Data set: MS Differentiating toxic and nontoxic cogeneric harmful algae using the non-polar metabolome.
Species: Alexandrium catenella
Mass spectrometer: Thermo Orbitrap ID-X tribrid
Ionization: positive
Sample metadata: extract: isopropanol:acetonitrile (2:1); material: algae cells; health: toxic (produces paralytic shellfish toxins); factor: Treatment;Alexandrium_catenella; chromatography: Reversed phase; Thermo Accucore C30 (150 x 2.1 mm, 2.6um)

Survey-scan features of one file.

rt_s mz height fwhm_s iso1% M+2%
182 1550.990 9.4e5 3 97 69
182 508.556 8.1e5 4 - -
182 961.511 6.2e5 4 50 -
182 746.578 7.3e5 5 - -
182 662.499 4.5e5 2 - -
183 666.552 2.1e6 3 31 -
183 828.599 1.4e6 3 41 -
183 324.326 5.8e5 3 - -
183 824.531 4.4e5 2 - -
183 830.509 2.7e6 3 44 -
183 656.510 2.4e6 6 42 -
183 684.541 2.0e6 4 62 17
183 761.448 1.1e6 3 26 -
183 978.615 9.4e5 3 63 -
183 776.568 9.0e5 3 - -
184 882.667 1.7e6 7 77 24
184 726.588 1.5e6 4 61 19
184 880.651 1.2e6 6 56 -
184 740.604 1.0e6 4 53 -
184 464.373 4.5e5 4 - -
185 758.557 3.3e6 4 44 -
185 614.499 1.7e6 3 28 -
185 312.326 1.0e6 3 - -
185 661.465 6.7e5 3 - -
185 710.557 4.7e5 6 - -
185 350.342 4.5e5 6 - -
185 788.531 1.5e6 3 39 -
185 338.342 1.1e6 10 31 -
185 824.565 6.6e5 3 55 -
185 675.676 5.9e5 3 - -
185 682.526 5.0e5 7 - -
185 1071.607 4.8e5 3 - -
186 1066.652 3.3e6 4 64 26
186 868.570 1.4e6 3 49 -
186 822.609 1.1e6 3 60 -
186 462.415 4.6e5 4 - -
186 938.672 1.7e6 9 68 -
186 708.562 1.3e6 3 67 -
186 742.583 6.9e5 4 - -
187 768.540 7.4e5 4 - -
187 1611.059 4.7e6 3 102 61
187 760.573 3.9e6 3 49 -
187 173.448 1.6e6 3 - -
187 784.572 1.0e6 3 - -
187 792.898 7.3e5 3 - -
187 796.572 7.3e5 5 47 -
187 780.354 6.9e5 4 - -
187 835.476 6.1e5 3 - -
187 1783.738 5.1e5 3 - -
187 781.343 4.0e5 3 - -
188 1439.022 2.7e6 4 88 51
188 1616.015 2.6e6 3 94 55
188 670.468 1.9e6 3 41 -
188 600.484 1.6e6 3 28 -
188 635.467 1.5e6 4 41 -
188 840.543 1.1e6 4 56 -
188 333.242 9.6e5 4 - -
188 742.562 9.0e5 4 - -
188 884.625 7.2e5 5 - -
188 797.520 6.8e5 3 - -
188 740.546 5.5e5 6 - -
188 1850.579 4.4e5 6 - -
188 622.525 2.7e6 4 43 -
188 785.575 8.7e5 3 - -
188 698.500 7.7e5 4 - -
188 898.640 5.5e5 3 - -
189 826.546 5.4e5 2 - -
189 876.656 8.7e5 6 55 -
189 1028.630 8.3e5 4 54 -
190 838.546 3.6e6 3 62 -
190 605.420 2.2e6 3 43 12
190 587.410 1.4e6 3 37 -
190 649.458 1.1e6 3 48 -
190 331.227 9.2e5 3 22 -
190 616.515 9.1e5 3 22 -
191 906.538 2.3e6 3 61 -
191 1231.815 1.2e6 3 87 44
191 870.588 1.2e6 4 52 -
191 383.400 6.7e5 3 - -
191 810.540 5.3e5 3 - -
191 888.635 3.7e6 3 62 22
191 930.645 9.8e5 6 61 -
191 843.502 9.1e5 3 48 -
191 787.464 7.2e5 4 55 -
191 928.599 5.8e5 3 58 -
191 778.584 4.7e5 3 - -
191 654.509 4.5e5 3 - -
191 1387.924 4.3e5 3 - -
192 812.604 3.2e6 3 49 13
192 795.502 3.2e6 3 45 -
192 664.536 1.6e6 3 46 -
192 1228.866 8.4e5 3 65 29
192 818.578 8.3e5 3 70 -
192 670.504 7.5e5 2 56 -
192 881.654 6.0e5 3 - -
192 642.473 6.0e5 9 - -
192 478.389 4.8e5 6 - -
192 416.373 4.1e5 4 - -
192 814.583 1.6e6 3 54 -
192 816.599 1.3e6 2 - -
192 830.614 1.2e6 7 - -
192 1116.668 9.4e5 5 69 -
192 976.664 6.3e5 3 - -
192 565.404 6.2e5 3 - -
192 743.471 5.2e5 3 - -
193 738.515 2.2e6 4 47 -
193 962.573 5.8e5 3 - -
194 1016.637 2.1e6 3 51 24
194 865.322 7.0e5 3 - -
194 879.978 6.6e5 3 - -
194 880.993 4.9e5 3 - -
194 866.311 4.0e5 3 - -
194 1767.186 1.8e6 2 49 -
194 1766.182 8.5e5 3 - -
194 856.558 4.0e5 2 - -
195 578.499 3.9e6 3 34 -
195 728.567 2.8e6 3 35 -
195 909.555 5.6e5 2 - -
195 937.695 5.2e5 4 - -
195 763.592 4.5e5 2 - -
196 788.604 2.5e6 4 80 -
196 627.531 7.8e5 6 - -
196 377.284 5.1e5 3 - -
197 674.520 3.1e6 4 35 -
197 766.504 1.6e6 4 - -
197 778.714 1.5e6 4 - -
197 1981.439 1.1e6 2 - -
197 779.729 6.8e5 5 - -
197 193.268 5.5e5 4 - -
198 173.448 2.4e6 6 - -
198 840.562 2.0e6 4 - -
198 1850.581 5.6e5 6 - -
198 1425.007 2.7e6 4 96 48
198 368.389 2.4e6 4 28 -
198 841.566 1.7e6 4 - -
198 1930.420 1.3e6 2 131 -
198 388.357 7.3e5 5 - -
199 1555.630 1.3e6 3 - -
199 716.567 1.2e6 5 38 -
199 1445.109 9.3e5 3 - -
199 754.563 6.1e5 3 - -
199 767.493 5.4e5 4 - -
199 808.524 3.8e6 4 59 20
199 844.630 3.3e6 4 60 -
199 1566.119 3.1e6 4 111 53
199 616.515 2.3e6 4 40 -
199 858.540 1.9e6 3 - -
200 740.546 8.7e5 6 - -
200 1651.138 7.2e5 3 - -
200 651.495 6.9e5 3 - -
200 636.520 4.2e5 3 - -
200 698.499 8.8e5 4 - -
200 1400.983 8.7e5 3 - -
200 668.521 7.4e5 3 - -
200 804.598 4.5e5 2 - -
201 800.603 3.7e6 3 60 20
201 602.499 3.4e6 3 28 -
201 816.598 1.4e6 3 57 -
201 740.531 9.1e5 3 54 -
201 816.562 7.9e5 3 - -
201 736.513 7.2e5 2 - -
201 862.542 6.0e5 2 - -
201 728.568 5.1e5 2 - -
202 928.599 1.2e6 6 58 -
202 834.540 6.9e5 3 30 -
202 638.463 6.5e5 3 61 -
202 903.667 2.6e6 3 71 19
202 405.213 9.3e5 12 - -
203 865.579 1.0e6 4 - -
203 954.615 1.7e6 5 63 27
203 604.551 6.0e5 4 - -
203 834.573 4.3e5 4 - -
204 811.497 1.3e6 4 41 12
204 539.428 6.5e5 4 34 -
204 778.538 6.1e5 3 47 -
204 746.534 5.7e5 4 60 -
204 959.570 5.0e5 5 42 -
204 419.397 3.7e6 5 31 4
204 442.473 2.9e6 6 32 -
204 880.928 1.4e6 4 55 24
204 562.504 1.2e6 4 35 -
204 512.551 5.0e5 4 - -
205 815.805 3.7e6 4 59 18
205 1212.213 2.1e6 3 86 34
205 470.504 2.1e6 4 30 5
205 754.583 6.7e5 4 50 -
205 977.839 6.3e5 3 68 -
205 455.468 4.5e5 6 - -
205 748.572 2.7e6 6 44 10
205 441.453 2.4e6 6 30 7
205 859.539 1.3e6 3 44 17
205 835.641 1.1e6 4 51 16
205 581.431 4.8e5 3 27 -
206 536.588 5.6e5 4 33 -
206 576.483 5.0e5 3 33 -
207 641.546 7.4e5 5 45 -
207 1256.736 6.7e5 4 67 -
207 494.566 4.6e5 3 42 -
207 413.266 4.0e5 8 29 -
207 857.625 1.1e6 3 50 15
